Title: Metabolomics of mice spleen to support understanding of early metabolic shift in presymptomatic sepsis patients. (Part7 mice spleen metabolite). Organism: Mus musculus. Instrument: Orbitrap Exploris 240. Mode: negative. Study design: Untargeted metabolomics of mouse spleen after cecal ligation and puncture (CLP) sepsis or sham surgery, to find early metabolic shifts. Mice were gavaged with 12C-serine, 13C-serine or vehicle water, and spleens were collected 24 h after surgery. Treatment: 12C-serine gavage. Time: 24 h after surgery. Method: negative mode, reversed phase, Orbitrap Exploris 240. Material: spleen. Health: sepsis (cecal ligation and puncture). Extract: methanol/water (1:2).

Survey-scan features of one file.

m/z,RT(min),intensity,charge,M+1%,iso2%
272.909,2.33,2.7e5,-,-,-
248.976,2.33,2.6e5,-,-,-
304.869,2.33,2.5e5,1,14,-
301.982,2.33,2.5e5,-,-,-
273.917,2.33,2.2e5,-,-,-
233.953,2.33,2.2e5,-,-,-
237.055,2.33,2.0e5,-,-,-
463.999,2.33,1.9e5,-,-,-
274.906,2.33,1.9e5,-,-,-
614.838,2.33,1.7e5,1,26,-
338.971,2.33,1.5e5,-,-,-
232.931,2.33,1.5e5,1,10,-
387.979,2.33,1.3e5,-,-,-
284.934,2.33,1.3e5,-,-,-
223.924,2.33,1.3e5,-,-,-
308.885,2.33,1.2e5,-,-,-
164.836,2.33,1.2e5,-,-,-
188.941,2.33,1.2e5,1,14,-
238.948,2.33,1.1e5,-,-,-
405.899,2.33,1.1e5,-,-,-
717.884,2.33,1.0e5,-,-,-
310.882,2.33,9.6e4,-,-,-
290.971,2.33,8.8e4,-,-,-
406.959,2.33,8.6e4,-,-,-
285.942,2.33,8.4e4,-,-,-
102.934,2.33,7.1e4,-,-,-
305.944,2.33,7.0e4,-,-,-
499.976,2.33,6.6e4,-,-,-
294.962,2.33,6.6e4,-,-,-
334.977,2.33,6.4e4,-,-,-
449.910,2.33,5.8e4,-,-,-
336.992,2.33,5.5e4,-,-,-
237.940,2.33,5.5e4,-,-,-
157.931,2.33,5.4e4,-,-,-
185.947,2.33,5.2e4,-,-,-
143.952,2.33,5.2e4,-,-,-
160.842,2.34,3.0e5,-,-,-
162.839,2.34,2.8e5,-,-,-
283.946,2.34,2.4e5,-,-,-
155.874,2.34,2.3e5,-,-,-
360.953,2.34,1.9e5,1,19,-
157.872,2.34,1.7e5,-,-,-
143.935,2.34,1.3e5,-,-,-
394.016,2.34,1.2e5,-,-,-
350.925,2.34,7.0e4,-,-,-
264.013,2.34,6.9e4,-,-,-
339.838,2.34,6.5e4,-,-,-
439.905,2.34,5.3e4,-,-,-
276.139,2.35,7.9e4,-,-,-
158.908,2.35,5.9e4,-,-,-
123.902,2.36,1.4e5,-,-,-
122.894,2.36,5.3e4,-,-,-
102.934,2.38,6.4e4,-,-,-
235.076,2.40,1.5e5,-,-,-
265.890,2.40,6.9e4,-,-,-
129.936,2.41,3.1e5,-,-,-
123.902,2.41,1.5e5,-,-,-
293.885,2.41,8.5e4,-,-,-
143.884,2.41,7.6e4,-,-,-
242.887,2.41,4.9e4,-,-,-
116.929,2.43,2.7e5,-,-,-
144.923,2.43,1.3e5,-,-,-
85.947,2.43,1.2e5,-,-,-
119.908,2.43,1.0e5,-,-,-
115.921,2.43,6.0e4,-,-,-
283.856,2.43,5.7e4,-,-,-
229.874,2.45,2.1e5,-,-,-
239.903,2.45,1.6e5,-,-,-
126.881,2.45,1.5e5,-,-,-
231.871,2.45,8.2e4,-,-,-
189.858,2.45,6.4e4,-,-,-
160.842,2.46,3.4e5,1,3,102
170.871,2.46,1.3e5,-,-,-
164.836,2.46,1.2e5,-,-,-
187.861,2.46,1.0e5,-,-,-
134.988,2.46,1.0e5,-,-,-
128.878,2.46,1.0e5,-,-,-
183.848,2.46,9.4e4,-,-,-
256.955,2.46,8.9e4,-,-,-
172.868,2.46,7.8e4,-,-,-
339.838,2.46,7.6e4,1,20,-
257.914,2.46,7.1e4,-,-,-
144.103,2.46,5.3e4,-,-,-
185.845,2.46,5.1e4,-,-,-
349.868,2.47,7.0e4,-,-,-
393.076,2.47,5.8e4,-,-,-
359.996,2.48,1.3e5,1,11,15
403.105,2.48,1.0e5,1,22,-
358.988,2.48,8.8e4,-,-,-
358.107,2.48,6.2e4,-,-,-
383.047,2.48,4.9e4,-,-,-
197.808,2.51,1.4e5,-,-,-
123.902,2.52,1.5e5,-,-,-
242.115,2.53,5.3e4,-,-,-
219.845,2.54,2.3e5,-,-,-
255.822,2.54,9.0e4,-,-,-
265.851,2.54,6.0e4,-,-,-
209.834,2.56,2.0e5,-,-,-
230.843,2.56,5.5e4,-,-,-
257.819,2.58,9.8e4,-,-,-
